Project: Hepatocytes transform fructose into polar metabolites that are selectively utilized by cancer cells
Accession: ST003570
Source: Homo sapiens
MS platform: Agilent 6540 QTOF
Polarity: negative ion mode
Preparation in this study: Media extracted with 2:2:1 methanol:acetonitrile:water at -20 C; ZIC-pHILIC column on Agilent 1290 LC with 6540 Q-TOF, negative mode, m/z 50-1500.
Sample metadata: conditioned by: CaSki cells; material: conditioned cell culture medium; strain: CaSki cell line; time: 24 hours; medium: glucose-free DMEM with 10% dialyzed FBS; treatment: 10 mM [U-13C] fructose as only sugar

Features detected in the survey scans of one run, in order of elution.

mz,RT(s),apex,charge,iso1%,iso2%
185.082,8,1.2e3,-,-,-
237.126,10,6.8e2,-,-,-
340.913,10,6.4e2,-,-,-
843.381,11,5.6e2,-,-,-
428.845,12,7.3e2,-,-,-
984.186,12,6.2e2,-,-,-
971.691,12,5.9e2,-,-,-
324.983,13,1.0e3,-,-,-
1195.608,13,7.7e2,-,-,-
117.954,13,7.4e2,-,-,-
121.035,14,6.4e2,-,-,-
134.974,14,6.1e2,-,-,-
895.698,14,5.6e2,-,-,-
146.981,15,1.6e3,-,-,-
160.954,15,1.4e3,-,-,-
314.900,15,9.6e2,-,-,-
118.959,15,5.8e2,-,-,-
227.203,16,1.0e3,-,-,-
860.391,16,6.6e2,-,-,-
654.795,16,6.3e2,-,-,-
172.961,16,5.7e2,-,-,-
324.884,16,5.5e2,-,-,-
789.415,17,1.3e3,-,-,-
230.939,17,1.3e3,-,-,-
1089.641,17,1.2e3,-,-,-
1109.639,17,7.3e2,-,-,-
355.879,18,7.5e2,-,-,-
157.123,18,6.3e2,-,-,-
185.078,19,1.1e3,-,-,-
256.242,20,1.3e3,-,-,-
124.972,20,9.9e2,-,-,-
905.699,20,6.7e2,-,-,-
931.355,20,6.5e2,-,-,-
180.839,21,8.2e2,-,-,-
860.711,21,6.7e2,-,-,-
1177.938,21,6.6e2,-,-,-
984.175,21,6.3e2,-,-,-
480.863,21,6.2e2,-,-,-
873.388,22,1.1e3,-,-,-
196.941,22,8.6e2,-,-,-
171.965,22,7.4e2,-,-,-
58.030,22,7.2e2,-,-,-
288.896,22,7.1e2,-,-,-
312.018,22,6.8e2,-,-,-
994.947,22,5.6e2,-,-,-
461.898,23,6.1e2,-,-,-
258.915,23,6.0e2,-,-,-
931.192,23,6.0e2,-,-,-
1050.317,23,5.7e2,-,-,-
356.912,24,1.0e3,-,-,-
402.871,24,9.2e2,-,-,-
1162.620,24,6.2e2,-,-,-
131.968,24,6.0e2,-,-,-
1044.647,24,5.4e2,-,-,-
105.936,25,1.2e3,-,-,-
428.838,25,8.1e2,-,-,-
864.735,25,7.7e2,-,-,-
280.983,25,6.8e2,-,-,-
852.722,25,5.8e2,-,-,-
944.356,25,5.8e2,-,-,-
739.266,25,5.7e2,2,96,-
296.914,26,1.2e3,-,-,-
860.383,26,6.8e2,-,-,-
1155.953,26,6.4e2,-,-,-
1191.280,26,6.2e2,-,-,-
230.988,27,1.1e3,-,-,-
944.018,27,9.3e2,-,-,-
118.956,27,6.8e2,-,-,-
280.990,27,6.6e2,-,-,-
339.203,27,5.8e2,-,-,-
206.052,27,5.8e2,-,-,-
157.124,27,5.6e2,-,-,-
355.874,28,8.9e2,-,-,-
1041.981,28,8.5e2,-,-,-
325.188,28,6.9e2,-,-,-
311.172,28,6.8e2,-,-,-
143.107,28,6.7e2,-,-,-
186.975,28,6.2e2,-,-,-
1006.672,28,5.4e2,-,-,-
348.884,29,1.2e3,-,-,-
149.006,29,8.7e2,-,-,-
864.716,29,8.2e2,-,-,-
767.418,29,8.0e2,-,-,-
640.784,29,6.0e2,-,-,-
1301.548,29,6.0e2,-,-,-
277.926,29,5.8e2,-,-,-
789.413,30,9.2e2,-,-,-
172.964,30,7.7e2,-,-,-
1107.316,30,6.9e2,-,-,-
426.850,30,6.8e2,-,-,-
237.128,30,6.6e2,-,-,-
288.901,30,6.6e2,-,-,-
673.762,30,6.5e2,-,-,-
746.744,30,6.4e2,-,-,-
932.701,30,5.6e2,-,-,-
160.951,31,1.4e3,-,-,-
200.943,31,6.8e2,-,-,-
378.891,32,9.8e2,-,-,-
984.660,32,9.2e2,-,-,-
138.944,32,7.8e2,-,-,-
325.183,32,7.8e2,-,-,-
143.030,32,6.5e2,-,-,-
117.955,32,6.4e2,-,-,-
938.690,32,5.6e2,-,-,-
966.348,34,6.1e2,3,93,-
312.916,35,9.7e2,-,-,-
832.723,35,7.7e2,-,-,-
772.748,35,7.0e2,-,-,-
58.030,35,6.6e2,-,-,-
865.385,35,6.6e2,-,-,-
312.014,35,6.2e2,-,-,-
256.240,36,1.8e3,-,-,-
970.687,36,1.2e3,-,-,-
368.383,36,8.9e2,-,-,-
408.858,36,8.5e2,-,-,-
490.963,36,6.4e2,-,-,-
169.101,36,5.8e2,-,-,-
885.687,36,5.5e2,-,-,-
59.003,37,7.7e2,-,-,-
441.866,38,1.2e3,-,-,-
294.177,38,6.5e2,-,-,-
852.721,38,5.9e2,-,-,-
461.903,39,8.8e2,-,-,-
401.366,39,8.1e2,-,-,-
526.834,39,5.7e2,-,-,-
426.843,40,8.4e2,-,-,-
339.203,40,6.2e2,-,-,-
121.998,41,6.1e2,-,-,-
1196.591,41,6.1e2,-,-,-
1150.621,41,6.0e2,-,-,-
966.672,41,5.5e2,-,-,-
944.029,42,1.1e3,-,-,-
280.986,42,1.0e3,-,-,-
1003.671,42,8.5e2,-,-,-
864.718,42,7.8e2,-,-,-
281.253,42,7.8e2,-,-,-
789.406,43,1.1e3,-,-,-
135.946,43,8.7e2,-,-,-
214.833,43,6.9e2,-,-,-
620.782,43,5.9e2,-,-,-
1020.662,43,5.5e2,-,-,-
250.033,44,8.3e2,-,-,-
984.680,44,8.1e2,-,-,-
673.769,44,7.5e2,-,-,-
196.868,44,6.3e2,-,-,-
931.196,44,5.7e2,-,-,-
1142.628,45,9.6e2,-,-,-
149.004,45,8.8e2,-,-,-
799.733,45,8.2e2,-,-,-
936.021,45,7.0e2,-,-,-
143.031,45,5.9e2,-,-,-
844.722,46,1.5e3,-,-,-
348.874,46,1.1e3,-,-,-
931.018,46,7.1e2,-,-,-
699.612,46,6.4e2,-,-,-
238.931,46,6.3e2,-,-,-
767.425,46,5.6e2,-,-,-
754.081,47,8.1e2,-,-,-
905.691,47,8.0e2,-,-,-
428.841,47,6.9e2,-,-,-
490.968,47,6.1e2,-,-,-
250.939,47,6.0e2,-,-,-
1195.599,47,5.6e2,-,-,-
1098.638,47,5.5e2,-,-,-
312.915,48,7.4e2,-,-,-
840.698,49,8.7e2,-,-,-
378.887,49,8.3e2,-,-,-
441.873,49,8.0e2,-,-,-
142.016,49,7.9e2,-,-,-
336.907,49,7.2e2,-,-,-
107.938,49,6.9e2,-,-,-
185.077,50,1.1e3,-,-,-
105.940,50,9.8e2,-,-,-
991.669,50,6.0e2,-,-,-
734.740,50,5.4e2,-,-,-
873.385,51,1.0e3,-,-,-
779.735,51,7.8e2,-,-,-
971.341,51,7.4e2,-,-,-
772.748,51,7.0e2,-,-,-
1006.666,51,6.0e2,-,-,-
1117.638,51,5.7e2,1,99,-
914.026,51,5.6e2,-,-,-
1196.606,51,5.4e2,-,-,-
229.060,52,1.7e3,-,-,-
444.975,52,1.2e3,-,-,-
559.821,52,1.1e3,-,-,-
1003.684,52,1.1e3,-,-,-
746.751,52,1.1e3,-,-,-
172.960,52,9.2e2,-,-,-
324.984,52,8.0e2,-,-,-
1049.995,52,6.9e2,-,-,-
1041.969,52,6.1e2,-,-,-
237.125,53,8.4e2,-,-,-
1044.652,53,6.7e2,-,-,-
1248.577,53,6.3e2,-,-,-
194.874,53,5.8e2,-,-,-
124.002,54,1.2e3,-,-,-
402.874,54,7.9e2,-,-,-
652.798,54,7.7e2,-,-,-
442.867,54,7.1e2,-,-,-
169.100,54,5.4e2,-,-,-
1222.589,54,5.4e2,-,-,-
196.940,55,1.0e3,-,-,-
931.696,55,8.9e2,-,-,-
1003.667,55,8.6e2,-,-,-
1019.998,55,7.6e2,-,-,-
296.916,55,7.4e2,-,-,-
355.883,55,7.1e2,-,-,-
171.963,56,8.5e2,-,-,-
860.061,56,7.4e2,-,-,-
1001.333,56,6.6e2,-,-,-
348.875,57,1.3e3,-,-,-
982.004,57,9.2e2,-,-,-
726.754,57,9.2e2,-,-,-
143.038,57,6.6e2,-,-,-
1056.651,57,5.5e2,-,-,-
984.673,58,1.0e3,-,-,-
1037.667,58,8.5e2,-,-,-
900.695,58,5.9e2,-,-,-
1248.603,58,5.5e2,-,-,-
111.001,58,5.4e2,-,-,-
250.033,59,1.0e3,-,-,-
979.355,59,7.6e2,-,-,-
949.350,59,5.6e2,-,-,-
123.971,60,1.0e3,-,-,-
840.704,60,9.5e2,-,-,-
336.903,60,8.2e2,-,-,-
356.904,60,7.8e2,-,-,-
1041.994,60,6.6e2,-,-,-
958.675,60,6.3e2,-,-,-
230.986,61,9.0e2,-,-,-
1052.636,61,8.9e2,-,-,-
426.842,61,8.9e2,-,-,-
328.911,61,7.3e2,-,-,-
802.754,61,6.7e2,-,-,-
507.842,61,6.4e2,-,-,-
620.790,61,6.0e2,-,-,-
280.142,62,1.9e3,-,-,-
272.623,62,9.1e2,-,-,-
280.639,62,7.8e2,-,-,-
296.910,62,7.3e2,-,-,-
473.289,63,1.8e3,-,-,-
1145.648,63,1.7e3,1,71,-
229.941,63,1.3e3,-,-,-
118.960,63,7.2e2,-,-,-
653.310,64,1.9e3,-,-,-
123.058,64,1.8e3,-,-,-
538.418,64,1.5e3,-,-,-
720.383,64,1.4e3,-,-,-
857.533,64,1.4e3,1,67,-
489.284,64,1.2e3,-,-,-
529.323,64,1.2e3,-,-,-
788.550,64,9.7e2,-,-,-
832.719,64,9.2e2,-,-,-
693.764,64,8.1e2,-,-,-
335.055,64,7.7e2,-,-,-
465.300,65,1.8e3,-,-,-
331.265,65,1.5e3,-,-,-
863.555,65,1.4e3,-,-,-
105.937,65,1.0e3,-,-,-
397.231,65,9.7e2,-,-,-
810.535,65,9.2e2,-,-,-
891.582,65,8.9e2,-,-,-
652.792,65,6.6e2,-,-,-
579.281,66,1.9e3,-,-,-
178.845,66,9.8e2,-,-,-
799.733,66,6.8e2,-,-,-
562.871,67,1.9e3,-,-,-
251.205,67,1.8e3,-,-,-
225.186,67,1.8e3,-,-,-
367.364,67,1.8e3,-,-,-
339.326,67,1.8e3,-,-,-
337.058,67,1.5e3,-,-,-
531.125,67,1.1e3,-,-,-
314.027,67,1.0e3,-,-,-
312.302,67,7.3e2,-,-,-
345.247,67,6.1e2,-,-,-
277.219,68,1.8e3,-,-,-
326.189,68,1.7e3,-,-,-
319.231,68,1.5e3,-,-,-
178.847,68,9.1e2,-,-,-
185.155,69,1.7e3,-,-,-
766.551,69,1.5e3,-,-,-
1173.775,69,1.5e3,1,86,-
356.178,69,1.4e3,-,-,-
913.586,69,1.1e3,-,-,-
698.492,69,1.1e3,-,-,-
381.367,69,1.1e3,-,-,-
750.541,69,9.6e2,-,-,-
456.190,69,9.5e2,-,-,-
790.557,69,8.8e2,-,-,-
288.897,69,7.8e2,-,-,-
176.846,69,7.5e2,-,-,-
646.620,70,1.9e3,1,52,-
134.867,70,1.8e3,-,-,-
456.839,70,1.7e3,-,-,-
796.396,70,1.6e3,1,56,-
313.084,70,1.6e3,-,-,-
656.239,70,1.5e3,-,-,-
132.870,70,1.5e3,-,-,-
536.513,70,1.5e3,-,-,-
165.041,70,1.4e3,-,-,-
565.351,70,1.1e3,-,-,-
648.633,70,1.0e3,-,-,-
498.290,71,1.8e3,-,-,-
904.561,71,1.2e3,1,68,-
898.624,71,1.2e3,-,-,-
671.152,71,1.2e3,-,-,-
954.578,71,9.9e2,-,-,-
494.261,71,7.5e2,-,-,-
806.585,72,1.2e3,-,-,-
221.083,72,1.1e3,-,-,-
892.574,72,1.1e3,-,-,-
926.549,72,9.1e2,-,-,-
689.176,72,8.0e2,-,-,-
355.874,72,6.4e2,-,-,-
248.086,73,1.2e3,-,-,-
155.110,73,1.2e3,-,-,-
512.279,73,1.2e3,-,-,-
699.602,73,1.1e3,-,-,-
238.981,73,9.9e2,-,-,-
594.965,73,9.8e2,-,-,-
834.599,73,8.1e2,-,-,-
321.103,74,1.2e3,-,-,-
367.205,74,9.9e2,-,-,-
233.153,74,9.2e2,-,-,-
762.566,74,8.5e2,-,-,-
494.171,74,7.7e2,-,-,-
791.595,75,1.7e3,-,-,-
231.128,75,1.5e3,-,-,-
494.974,75,1.3e3,-,-,-
429.164,75,1.3e3,-,-,-
876.684,75,6.3e2,-,-,-
205.090,76,1.4e3,-,-,-
785.547,76,1.4e3,1,57,-
345.086,76,1.3e3,-,-,-
119.050,76,1.3e3,-,-,-
581.024,76,1.3e3,-,-,-
199.010,76,1.2e3,-,-,-
646.997,76,1.2e3,-,-,-
135.046,76,1.1e3,-,-,-
761.548,76,9.9e2,-,-,-
440.973,76,7.7e2,-,-,-
144.110,76,7.3e2,-,-,-
794.956,76,6.6e2,-,-,-
305.103,77,1.5e3,-,-,-
444.976,77,1.4e3,-,-,-
127.041,77,1.0e3,-,-,-
200.947,77,9.0e2,-,-,-
395.974,77,7.8e2,-,-,-
295.906,78,9.9e2,-,-,-
214.837,78,9.0e2,-,-,-
212.836,78,7.6e2,-,-,-
179.043,79,1.5e3,-,-,-
738.767,79,8.1e2,-,-,-
950.685,80,7.3e2,-,-,-
546.830,81,1.9e3,-,-,-
171.103,81,1.8e3,-,-,-
145.983,81,1.8e3,-,-,-
183.103,81,1.1e3,-,-,-
297.164,81,9.2e2,-,-,-
791.743,81,8.6e2,-,-,-
844.716,81,8.6e2,-,-,-
185.080,82,1.7e3,-,-,-
132.868,82,1.0e3,-,-,-
544.969,82,8.8e2,-,-,-
746.751,82,6.0e2,-,-,-
367.885,83,1.6e3,-,-,-
235.149,83,1.5e3,-,-,-
465.304,83,9.9e2,-,-,-
401.872,83,9.9e2,-,-,-
632.794,83,8.1e2,-,-,-
335.901,83,7.1e2,-,-,-
644.967,83,6.3e2,-,-,-
123.061,84,1.4e3,-,-,-
247.025,84,1.2e3,-,-,-
946.670,84,9.6e2,-,-,-
771.742,84,9.4e2,-,-,-
1052.629,84,9.1e2,-,-,-
685.779,84,8.4e2,-,-,-
245.144,84,7.7e2,-,-,-
146.979,85,9.7e2,-,-,-
994.946,85,6.9e2,-,-,-
428.842,85,6.4e2,-,-,-
1030.651,85,5.8e2,-,-,-
105.937,86,1.0e3,-,-,-
464.189,86,1.0e3,-,-,-
150.096,86,9.7e2,-,-,-
324.984,86,8.7e2,-,-,-
238.112,87,9.4e2,-,-,-
280.986,87,8.6e2,-,-,-
794.961,87,5.7e2,-,-,-
626.958,88,1.9e3,-,-,-
238.979,88,1.1e3,-,-,-
982.006,88,7.3e2,-,-,-
994.957,88,7.3e2,-,-,-
201.115,89,1.3e3,-,-,-
694.953,89,7.9e2,-,-,-
117.958,89,7.2e2,-,-,-
99.046,89,7.0e2,-,-,-
